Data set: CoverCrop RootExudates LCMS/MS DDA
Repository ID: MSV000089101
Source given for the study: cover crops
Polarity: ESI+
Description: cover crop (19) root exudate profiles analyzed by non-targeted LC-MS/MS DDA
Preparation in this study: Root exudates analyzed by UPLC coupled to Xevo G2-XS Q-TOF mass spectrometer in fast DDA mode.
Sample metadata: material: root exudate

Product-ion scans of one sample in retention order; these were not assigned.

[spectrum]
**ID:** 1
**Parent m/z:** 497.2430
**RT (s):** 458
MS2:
139.923/102,
162.051/77,
201.103/85,
201.173/100,
209.087/131,
213.156/128,
228.126/111,
232.054/71,
234.120/85,
261.106/77,
274.111/97,
288.164/91,
289.140/77,
299.124/77,
304.134/134,
307.213/74,
307.677/88,
309.152/77,
313.181/71,
363.059/77,
383.143/74,
385.352/74,
397.136/97,
397.181/117,
430.279/210,
468.147/88,
479.214/125,
497.239/999

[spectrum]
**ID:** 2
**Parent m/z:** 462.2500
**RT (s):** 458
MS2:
83.054/390,
121.032/390,
135.083/437,
166.054/546,
217.131/562,
217.160/515,
229.047/390,
235.099/656,
277.149/999,
305.195/765,
314.213/515,
315.182/687,
337.899/812,
344.188/406,
350.704/422,
359.119/905,
363.151/406,
376.997/562,
380.036/390,
402.224/515,
403.143/437,
403.269/812,
404.112/515,
414.264/500,
421.218/406,
421.366/625,
428.172/937,
446.141/874

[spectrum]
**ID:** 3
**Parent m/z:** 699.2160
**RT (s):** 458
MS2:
116.106/402,
148.076/347,
204.180/500,
265.099/347,
265.109/467,
292.204/361,
305.116/361,
337.112/333,
351.220/736,
359.181/999,
365.174/513,
418.202/333,
419.204/388,
452.200/333,
453.106/858,
482.135/333,
539.712/333,
549.259/915,
562.593/361,
580.154/333,
590.731/472,
616.397/624,
626.278/375,
646.269/458,
654.698/500,
664.050/402,
683.435/416,
691.900/375

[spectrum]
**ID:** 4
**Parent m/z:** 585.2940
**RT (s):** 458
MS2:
90.100/660,
115.074/660,
137.065/810,
149.137/471,
151.044/471,
190.165/565,
214.147/603,
217.128/471,
219.179/565,
242.150/660,
243.133/980,
279.124/471,
301.196/528,
302.232/565,
320.108/886,
342.079/471,
343.211/528,
346.233/773,
349.195/565,
422.360/660,
438.226/546,
446.324/622,
454.114/471,
459.193/584,
463.320/679,
520.130/773,
540.449/697,
567.349/999

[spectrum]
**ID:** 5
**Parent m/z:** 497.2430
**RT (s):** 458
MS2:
175.149/612,
203.185/836,
220.169/550,
229.044/510,
231.091/510,
238.187/713,
239.120/489,
253.145/571,
269.202/550,
273.130/591,
283.149/489,
315.132/571,
351.028/571,
361.218/612,
363.304/489,
397.187/856,
409.248/489,
414.805/836,
416.076/632,
421.329/999,
421.346/999,
439.361/815,
445.334/571,
461.300/958,
467.183/652,
479.152/918,
479.202/673,
480.253/510

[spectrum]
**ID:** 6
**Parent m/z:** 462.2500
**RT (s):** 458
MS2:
133.091/561,
138.061/999,
147.121/421,
149.032/789,
182.106/403,
187.143/438,
205.086/403,
226.125/666,
244.109/771,
245.083/473,
249.033/386,
251.097/403,
269.104/648,
306.198/386,
306.226/579,
310.270/596,
326.244/561,
332.168/473,
351.187/473,
363.153/648,
363.170/754,
381.122/386,
383.118/473,
401.280/683,
402.140/403,
421.145/648,
441.273/421,
444.195/736

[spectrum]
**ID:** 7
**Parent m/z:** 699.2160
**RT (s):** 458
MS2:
100.035/690,
133.085/642,
140.076/975,
147.118/619,
152.100/880,
178.080/571,
213.116/571,
247.118/671,
247.126/714,
265.111/856,
272.146/571,
308.132/856,
347.190/666,
351.228/642,
354.828/666,
374.188/666,
375.144/762,
389.248/571,
412.404/571,
435.107/571,
453.167/999,
495.340/737,
509.258/619,
521.208/666,
602.307/785,
618.971/809,
620.425/928,
642.430/642

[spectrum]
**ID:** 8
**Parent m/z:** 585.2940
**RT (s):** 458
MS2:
126.090/247,
133.089/281,
153.084/247,
199.098/247,
217.113/460,
229.046/438,
257.161/516,
275.097/359,
284.180/258,
285.123/999,
293.096/348,
328.238/269,
329.181/449,
335.221/364,
370.022/258,
371.150/292,
435.244/629,
476.172/281,
484.271/281,
490.236/292,
490.315/573,
509.275/292,
540.121/359,
544.221/303,
549.363/606,
551.304/326,
556.789/281,
569.858/370

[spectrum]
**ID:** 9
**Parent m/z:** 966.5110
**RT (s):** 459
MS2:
422.353/8,
496.241/6,
498.421/8,
569.714/5,
731.655/5,
781.246/9,
874.329/5,
908.947/5,
916.860/7,
955.663/7,
966.502/999

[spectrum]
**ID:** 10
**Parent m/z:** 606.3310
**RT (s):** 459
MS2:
125.102/239,
171.102/323,
201.167/194,
213.113/541,
227.129/796,
227.137/253,
306.168/207,
307.192/378,
309.183/251,
340.171/198,
365.129/189,
383.213/880,
384.218/295,
397.224/453,
401.214/815,
407.095/202,
415.236/598,
423.377/216,
491.225/224,
523.212/312,
535.288/471,
536.284/251,
553.302/999,
553.332/202,
554.299/191,
571.301/305,
571.320/463,
572.306/194

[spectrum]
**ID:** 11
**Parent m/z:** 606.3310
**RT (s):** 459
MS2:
111.074/171,
133.100/190,
171.100/449,
208.104/180,
213.116/434,
227.131/504,
245.140/190,
281.177/296,
288.131/231,
315.180/185,
365.203/240,
380.239/495,
383.202/541,
383.222/407,
384.211/228,
397.229/532,
401.215/645,
401.231/222,
415.240/338,
416.230/227,
465.119/217,
484.822/240,
491.229/190,
535.278/200,
553.304/786,
571.296/329,
571.316/476,
606.323/999

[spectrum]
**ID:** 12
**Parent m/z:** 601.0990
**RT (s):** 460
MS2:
115.075/216,
149.023/608,
149.032/181,
198.117/276,
207.065/712,
219.155/206,
229.042/999,
229.054/614,
229.064/319,
230.054/917,
230.067/352,
269.160/256,
293.229/181,
295.238/176,
299.132/191,
315.165/316,
323.188/256,
367.036/196,
433.211/191,
489.743/276,
490.226/231,
515.291/321,
539.382/201,
566.135/231,
572.301/271,
572.786/326,
573.293/216,
592.312/401

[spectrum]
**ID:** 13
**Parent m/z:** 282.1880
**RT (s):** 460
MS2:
95.084/286,
107.093/999,
118.046/484,
130.090/286,
134.096/230,
134.112/627,
135.038/198,
135.089/523,
137.048/206,
146.087/460,
147.119/563,
151.031/357,
156.100/468,
181.059/190,
181.081/214,
195.051/198,
197.126/206,
208.113/358,
211.134/396,
221.085/238,
223.142/325,
237.125/214,
240.075/309,
251.076/738,
264.174/333,
264.188/492,
267.108/238,
268.068/492

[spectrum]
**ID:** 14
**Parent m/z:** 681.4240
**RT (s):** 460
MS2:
126.066/403,
167.088/403,
233.040/461,
240.156/423,
267.268/480,
275.167/461,
344.152/596,
355.163/788,
364.206/730,
388.701/461,
392.195/461,
419.113/711,
420.176/442,
434.714/480,
468.229/749,
523.243/461,
527.177/403,
535.291/442,
554.282/461,
561.037/653,
565.157/730,
601.332/461,
619.281/692,
620.310/999,
630.562/423,
635.808/596,
641.260/999,
664.317/480

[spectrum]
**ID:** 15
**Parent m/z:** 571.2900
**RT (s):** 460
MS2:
125.094/314,
127.082/438,
147.107/382,
157.090/849,
171.103/458,
173.066/337,
177.122/426,
207.068/999,
217.169/348,
239.133/337,
245.144/408,
291.107/325,
349.154/371,
355.088/303,
356.266/371,
364.095/303,
383.206/696,
391.051/348,
398.227/572,
409.243/348,
413.114/696,
445.151/438,
489.163/371,
493.254/303,
531.948/359,
542.248/527,
554.306/303,
563.285/371

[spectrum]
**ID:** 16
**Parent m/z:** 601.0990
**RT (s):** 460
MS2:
146.024/46,
149.022/46,
149.031/87,
171.009/81,
207.066/66,
229.048/999,
230.054/53,
245.132/49,
293.185/79,
323.144/59,
403.223/58,
411.221/44,
490.731/40,
510.324/40,
515.198/73,
518.288/49,
547.324/42,
572.768/56,
572.799/44

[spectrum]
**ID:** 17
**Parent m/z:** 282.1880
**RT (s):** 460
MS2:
100.115/362,
107.087/372,
107.093/278,
109.102/221,
123.115/249,
125.104/164,
134.099/300,
135.120/238,
145.102/305,
151.049/147,
163.116/322,
165.095/153,
169.124/164,
186.132/203,
201.109/170,
210.115/203,
211.136/418,
213.133/147,
214.049/192,
239.075/171,
239.103/283,
252.173/170,
252.182/232,
265.181/187,
267.067/238,
267.165/203,
268.208/164,
282.186/999

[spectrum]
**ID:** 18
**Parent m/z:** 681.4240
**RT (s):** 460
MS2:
113.065/999,
122.039/611,
149.024/555,
253.181/462,
292.214/721,
299.124/444,
318.091/721,
337.150/462,
345.129/444,
372.187/481,
395.157/481,
398.158/721,
410.137/444,
417.134/462,
421.202/537,
433.127/518,
452.264/833,
527.231/814,
543.210/518,
556.747/795,
560.126/500,
583.200/611,
583.289/888,
587.144/685,
594.169/537,
638.324/666,
648.364/574,
654.681/629

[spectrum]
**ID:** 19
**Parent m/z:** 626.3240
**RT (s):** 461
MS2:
71.089/285,
103.037/309,
140.068/403,
210.158/999,
248.086/285,
275.149/273,
279.026/285,
285.120/392,
347.089/332,
351.090/344,
364.189/261,
370.996/332,
403.186/320,
422.999/427,
444.224/261,
449.224/487,
453.179/392,
462.535/380,
502.201/320,
507.191/261,
544.323/403,
544.956/296,
564.432/510,
569.180/439,
590.366/332,
597.329/712,
604.156/296,
609.307/320

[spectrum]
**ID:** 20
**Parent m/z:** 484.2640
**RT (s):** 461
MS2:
89.062/607,
147.079/607,
149.144/500,
181.087/535,
185.059/624,
193.147/535,
207.105/624,
260.164/500,
268.126/607,
285.169/660,
295.096/713,
297.199/517,
299.177/678,
321.192/820,
324.269/500,
353.985/571,
356.186/803,
358.134/999,
385.815/557,
385.829/500,
396.976/500,
403.137/928,
440.183/500,
441.153/571,
443.206/963,
464.202/588,
467.280/767,
469.050/803

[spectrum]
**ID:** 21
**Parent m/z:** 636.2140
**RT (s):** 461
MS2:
171.064/87,
207.075/70,
233.161/54,
355.085/62,
413.125/999,
414.126/160,
414.147/41,
528.768/46,
591.191/41,
636.218/104

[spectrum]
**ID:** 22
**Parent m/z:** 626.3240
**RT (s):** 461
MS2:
125.062/25,
188.160/32,
207.063/39,
249.153/22,
266.126/23,
331.155/24,
344.113/20,
349.241/39,
359.168/27,
405.211/21,
419.140/21,
439.180/24,
441.300/33,
451.289/27,
452.665/26,
460.117/34,
469.089/23,
475.784/29,
477.267/42,
506.957/21,
514.188/29,
569.068/21,
591.364/21,
596.258/30,
604.886/23,
609.146/26,
614.906/20,
626.332/999

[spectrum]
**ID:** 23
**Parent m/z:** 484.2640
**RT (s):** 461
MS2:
89.062/531,
97.100/316,
137.050/316,
155.012/354,
190.163/341,
195.182/316,
206.174/544,
229.047/569,
261.232/392,
267.144/316,
276.802/316,
286.080/341,
298.112/999,
313.149/443,
317.187/392,
357.129/468,
361.055/481,
362.173/430,
393.303/354,
407.300/392,
420.210/367,
425.281/967,
443.207/809,
443.246/468,
448.257/349,
448.762/329,
472.766/493,
479.733/329

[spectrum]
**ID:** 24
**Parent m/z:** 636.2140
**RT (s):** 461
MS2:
207.063/142,
207.074/41,
247.076/53,
286.189/51,
312.751/73,
343.118/49,
355.093/133,
398.223/87,
413.122/999,
414.075/47,
414.119/156,
528.505/54,
543.181/64,
555.082/42,
555.965/42,
594.110/43,
608.911/47,
636.219/69

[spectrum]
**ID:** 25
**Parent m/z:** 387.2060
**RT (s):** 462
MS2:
85.104/913,
117.076/500,
135.080/861,
136.087/482,
151.069/465,
165.095/448,
187.077/810,
206.133/999,
221.093/413,
229.099/689,
233.007/758,
243.123/534,
250.156/517,
259.052/362,
259.061/431,
277.168/448,
301.063/482,
302.184/413,
305.898/413,
313.092/465,
315.275/568,
323.210/568,
325.192/534,
329.230/551,
341.281/448,
346.250/396,
352.168/568,
361.151/586

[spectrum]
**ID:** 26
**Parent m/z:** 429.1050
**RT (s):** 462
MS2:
117.074/272,
119.083/265,
121.072/250,
125.067/219,
133.109/235,
162.107/401,
173.150/212,
190.127/288,
191.130/227,
194.041/204,
207.074/473,
213.028/515,
213.147/257,
237.092/204,
247.047/234,
249.200/242,
271.127/462,
272.190/386,
281.117/999,
301.087/219,
315.124/341,
330.148/204,
330.199/439,
331.281/280,
349.133/219,
388.174/295,
389.213/371,
408.238/447

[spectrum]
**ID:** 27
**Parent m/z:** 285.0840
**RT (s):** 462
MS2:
69.076/605,
78.043/228,
83.058/259,
91.054/259,
109.068/359,
121.067/769,
128.062/204,
137.058/516,
137.063/999,
149.059/220,
162.093/338,
172.111/291,
174.035/204,
175.104/229,
177.057/322,
179.058/354,
187.119/189,
195.110/283,
200.153/432,
201.164/991,
204.068/299,
210.141/220,
215.164/196,
221.137/322,
223.134/189,
227.096/259,
239.187/385,
240.139/244

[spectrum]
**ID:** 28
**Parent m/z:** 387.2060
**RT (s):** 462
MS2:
69.072/414,
80.956/514,
95.089/342,
105.034/585,
116.001/528,
120.999/685,
125.059/385,
137.137/371,
165.058/342,
185.086/414,
185.100/371,
193.127/799,
218.106/385,
224.081/357,
245.048/714,
247.179/457,
253.207/471,
259.052/357,
273.233/500,
276.093/428,
277.215/385,
279.127/428,
280.167/357,
305.896/999,
311.227/357,
347.050/357,
347.079/485,
348.685/371

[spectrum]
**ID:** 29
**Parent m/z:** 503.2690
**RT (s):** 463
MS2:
180.108/103,
190.073/147,
195.074/154,
196.139/92,
219.106/96,
263.092/92,
273.081/191,
275.153/92,
277.192/130,
287.143/161,
299.141/103,
299.167/147,
312.274/154,
316.209/103,
331.213/222,
340.146/96,
355.102/178,
403.205/133,
403.236/999,
403.307/123,
416.246/96,
417.078/103,
420.215/178,
429.217/99,
440.037/103,
485.246/96,
485.291/270,
503.263/245

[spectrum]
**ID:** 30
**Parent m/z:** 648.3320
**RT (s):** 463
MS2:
133.089/349,
171.010/999,
207.066/747,
238.154/313,
244.132/289,
283.271/361,
308.121/325,
309.264/289,
329.138/313,
342.166/361,
384.674/542,
387.170/397,
410.098/337,
426.255/301,
433.170/421,
536.194/313,
544.969/349,
545.375/313,
545.692/325,
550.518/301,
551.763/301,
562.231/325,
566.243/457,
578.408/409,
595.155/289,
599.248/325,
619.263/325,
631.980/289

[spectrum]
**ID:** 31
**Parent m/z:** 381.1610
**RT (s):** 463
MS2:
98.038/393,
103.072/213,
107.088/205,
122.033/196,
136.079/311,
147.099/229,
147.123/196,
149.029/254,
151.042/205,
162.133/393,
163.110/196,
166.122/426,
169.094/219,
179.144/377,
211.144/196,
239.144/761,
240.195/270,
243.067/229,
244.155/213,
258.058/254,
262.078/270,
282.127/295,
289.146/418,
340.195/999,
341.130/221,
341.184/508,
344.224/205,
345.218/516

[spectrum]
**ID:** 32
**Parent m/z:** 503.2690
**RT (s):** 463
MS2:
179.072/301,
211.138/247,
249.159/220,
268.068/207,
270.197/180,
287.151/287,
328.086/200,
355.162/187,
355.231/180,
359.096/294,
367.169/414,
377.221/254,
386.004/180,
397.258/180,
401.126/174,
403.230/999,
403.251/255,
404.233/223,
404.317/234,
413.204/334,
416.215/174,
441.300/334,
454.826/174,
462.281/261,
464.231/194,
466.218/187,
466.242/187,
485.290/174

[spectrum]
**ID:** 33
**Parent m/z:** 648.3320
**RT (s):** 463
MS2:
115.084/367,
131.982/676,
231.105/397,
236.140/411,
269.090/793,
273.230/397,
316.718/485,
329.130/749,
343.177/397,
379.184/455,
381.084/470,
455.356/470,
470.312/573,
472.156/543,
490.734/999,
492.304/588,
504.267/455,
510.827/529,
517.724/426,
564.121/441,
567.169/896,
568.238/602,
573.775/397,
574.246/646,
606.984/411,
621.303/573,
623.802/485,
639.843/426

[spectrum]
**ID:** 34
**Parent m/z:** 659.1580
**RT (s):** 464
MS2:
123.039/118,
200.080/156,
207.070/118,
223.170/166,
243.107/125,
265.110/999,
287.092/177,
305.109/97,
318.195/121,
358.075/97,
375.192/177,
408.223/132,
419.133/128,
433.922/139,
435.096/236,
436.115/107,
453.115/883,
496.232/97,
502.280/128,
509.304/114,
511.155/136,
511.167/305,
522.162/100,
563.845/93,
583.115/118,
619.030/114,
629.355/163,
650.340/111

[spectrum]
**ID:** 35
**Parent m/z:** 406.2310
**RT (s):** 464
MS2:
83.088/220,
93.068/251,
100.111/999,
112.054/357,
150.069/517,
153.090/220,
167.018/281,
197.031/198,
210.187/228,
223.197/213,
240.176/281,
241.156/258,
247.134/205,
249.181/456,
251.145/243,
258.061/213,
264.887/251,
297.100/251,
300.209/312,
304.151/213,
304.197/236,
307.157/281,
315.047/691,
353.207/281,
366.197/379,
388.284/236,
389.223/226,
406.229/672

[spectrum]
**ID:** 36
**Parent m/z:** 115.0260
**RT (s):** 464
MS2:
65.039/129,
75.010/137,
75.016/129,
86.018/180,
89.031/180,
89.037/597,
89.042/732,
89.050/999,
90.046/237,
92.050/252

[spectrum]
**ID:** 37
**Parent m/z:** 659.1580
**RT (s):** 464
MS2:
89.058/220,
121.024/220,
144.134/200,
149.024/451,
189.065/251,
264.099/215,
265.096/347,
265.108/578,
265.121/273,
266.104/154,
287.092/142,
291.200/425,
305.103/243,
366.235/205,
396.674/154,
434.657/154,
435.110/551,
453.114/538,
454.117/435,
466.672/195,
493.148/323,
505.971/394,
511.156/999,
512.213/169,
564.757/220,
566.989/205,
575.144/210,
616.339/277

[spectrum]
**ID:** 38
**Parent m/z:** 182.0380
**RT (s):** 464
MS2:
56.946/115,
59.931/61,
97.956/100,
97.970/518,
97.974/288,
98.962/109,
99.970/61,
100.934/88,
100.954/188,
100.966/346,
115.058/133,
120.097/91,
123.092/61,
128.066/58,
138.022/55,
142.070/73,
152.066/91,
153.071/999,
154.072/148,
154.079/116,
155.083/115,
164.988/73,
166.067/100,
166.078/376,
167.066/58,
167.072/158

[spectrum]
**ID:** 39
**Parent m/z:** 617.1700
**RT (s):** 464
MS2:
147.079/293,
150.060/261,
177.114/153,
226.216/331,
253.094/191,
265.118/293,
304.141/159,
348.201/331,
379.739/261,
380.181/185,
389.675/172,
390.140/165,
394.140/248,
403.100/999,
413.125/229,
421.170/305,
452.410/197,
463.999/159,
488.065/312,
525.218/210,
534.716/197,
536.098/165,
553.280/280,
577.139/159,
583.307/242,
589.328/395,
593.371/185,
594.848/204

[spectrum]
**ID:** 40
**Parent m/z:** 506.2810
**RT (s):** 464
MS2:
89.072/309,
132.070/252,
168.099/252,
182.085/512,
187.924/211,
203.042/284,
210.193/284,
239.079/195,
265.107/999,
275.152/487,
313.169/195,
325.163/195,
341.135/203,
375.108/195,
375.217/203,
382.077/244,
387.180/236,
394.244/227,
405.211/601,
406.149/219,
406.242/195,
408.138/292,
425.257/666,
447.262/195,
455.296/203,
480.175/325,
489.245/211,
489.272/439

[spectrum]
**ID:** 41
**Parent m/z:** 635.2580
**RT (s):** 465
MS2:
175.042/41,
207.057/53,
215.099/75,
247.136/54,
281.153/43,
309.198/124,
316.679/91,
329.136/999,
330.142/451,
333.149/46,
355.078/56,
403.134/46,
413.125/332,
472.173/54,
571.308/75,
575.272/42,
576.743/47,
583.368/53,
606.421/45,
607.233/57,
635.265/61

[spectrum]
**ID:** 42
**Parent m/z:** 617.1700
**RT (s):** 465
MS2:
115.969/141,
134.095/287,
243.092/195,
247.132/179,
265.101/244,
276.101/239,
311.140/190,
335.113/412,
350.124/141,
379.185/163,
403.085/363,
403.106/999,
404.107/293,
404.125/314,
413.130/211,
421.144/157,
421.159/385,
443.138/336,
469.128/163,
469.261/184,
480.218/141,
480.693/168,
493.120/211,
526.137/152,
559.688/163,
583.316/200,
587.714/260,
609.804/287

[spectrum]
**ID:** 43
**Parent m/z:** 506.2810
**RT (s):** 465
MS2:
89.061/418,
116.080/218,
173.131/127,
174.032/188,
178.136/139,
207.057/127,
251.095/169,
260.175/127,
265.088/200,
265.115/999,
270.187/169,
275.153/176,
318.934/139,
331.120/145,
347.213/200,
350.213/133,
369.201/145,
380.226/315,
381.074/163,
406.111/339,
406.264/151,
419.116/200,
420.259/182,
431.229/169,
445.308/151,
445.322/173,
449.111/224,
478.241/176

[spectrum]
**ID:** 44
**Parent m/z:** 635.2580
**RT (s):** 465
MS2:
89.063/82,
133.090/82,
164.921/141,
168.132/82,
180.075/156,
189.074/196,
203.111/106,
207.062/126,
207.075/159,
209.070/85,
215.108/123,
303.151/106,
307.186/165,
329.123/143,
329.139/999,
330.132/241,
358.188/147,
358.201/88,
404.261/109,
413.121/482,
419.161/88,
426.725/138,
429.081/112,
472.254/138,
488.255/88,
532.299/123,
580.416/103,
617.227/176

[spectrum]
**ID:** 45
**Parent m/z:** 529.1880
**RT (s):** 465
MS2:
154.160/193,
173.160/261,
189.052/682,
189.065/353,
190.062/208,
191.068/183,
207.066/373,
207.079/356,
247.099/816,
261.196/135,
265.108/290,
277.128/169,
287.144/212,
297.038/140,
324.709/232,
355.081/999,
360.263/159,
362.235/140,
386.181/154,
413.121/443,
414.133/261,
416.246/135,
431.155/140,
443.723/241,
486.302/198,
487.314/193,
489.238/159,
493.248/204

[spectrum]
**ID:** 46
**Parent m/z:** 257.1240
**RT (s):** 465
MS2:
93.070/70,
123.045/78,
123.081/57,
129.069/187,
132.079/62,
134.062/55,
147.046/57,
155.066/86,
169.092/55,
169.102/114,
171.090/96,
174.085/148,
177.098/75,
182.109/112,
184.080/121,
184.090/272,
187.119/120,
199.113/999,
200.117/86,
210.111/62,
216.087/57,
230.197/94,
231.070/62,
239.159/57,
239.170/91,
240.104/86,
243.083/86,
257.123/129

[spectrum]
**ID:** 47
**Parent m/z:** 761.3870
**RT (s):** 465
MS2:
259.177/37,
378.974/30,
409.824/54,
479.245/38,
500.337/67,
520.195/30,
539.221/32,
543.120/29,
549.307/35,
549.321/63,
566.309/29,
581.227/33,
615.384/36,
619.352/61,
631.194/39,
635.832/30,
647.237/51,
651.828/35,
661.843/48,
702.355/31,
717.356/31,
720.281/30,
725.318/29,
731.782/32,
733.391/45,
758.865/33,
759.355/30,
761.390/999

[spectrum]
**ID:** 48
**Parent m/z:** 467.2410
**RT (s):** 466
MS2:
100.116/602,
114.099/616,
117.092/438,
127.112/329,
129.076/972,
135.085/369,
149.027/424,
157.061/356,
163.044/492,
172.022/342,
184.100/342,
189.169/424,
208.074/424,
210.221/342,
221.085/561,
260.080/547,
265.115/451,
276.145/342,
285.118/356,
305.685/999,
321.123/356,
322.086/356,
324.162/383,
349.156/369,
374.075/424,
381.157/711,
399.164/356,
448.254/411

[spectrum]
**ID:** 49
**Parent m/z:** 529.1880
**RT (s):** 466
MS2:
134.107/189,
149.024/349,
189.055/453,
189.063/722,
207.056/191,
207.069/838,
238.146/207,
245.070/201,
247.097/999,
265.110/560,
296.143/195,
297.041/640,
298.040/183,
325.088/213,
349.109/183,
355.083/609,
365.147/219,
409.256/207,
413.136/311,
419.197/177,
421.251/396,
439.717/268,
445.267/615,
451.841/219,
466.273/177,
472.344/201,
512.746/189,
515.276/183

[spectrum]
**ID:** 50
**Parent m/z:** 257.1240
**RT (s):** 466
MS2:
77.008/71,
105.070/58,
111.045/64,
121.025/95,
121.090/74,
127.057/109,
128.066/66,
131.049/77,
143.079/58,
155.002/79,
156.099/71,
157.067/61,
172.113/109,
177.060/64,
182.082/64,
183.113/69,
184.087/64,
184.098/206,
185.134/87,
198.143/61,
199.115/999,
200.118/159,
209.121/58,
222.134/61,
227.125/87,
230.176/154,
239.165/185,
240.085/64

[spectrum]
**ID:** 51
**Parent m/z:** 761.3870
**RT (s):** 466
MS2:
99.084/112,
133.086/46,
266.101/46,
289.209/92,
338.261/63,
353.152/69,
371.210/63,
459.292/85,
496.755/77,
501.448/46,
512.182/46,
525.142/46,
547.190/50,
547.281/48,
557.290/56,
564.274/73,
589.314/54,
589.403/54,
589.778/177,
619.279/94,
621.359/106,
645.370/90,
663.377/127,
672.372/135,
674.940/48,
679.907/48,
718.865/48,
761.396/999
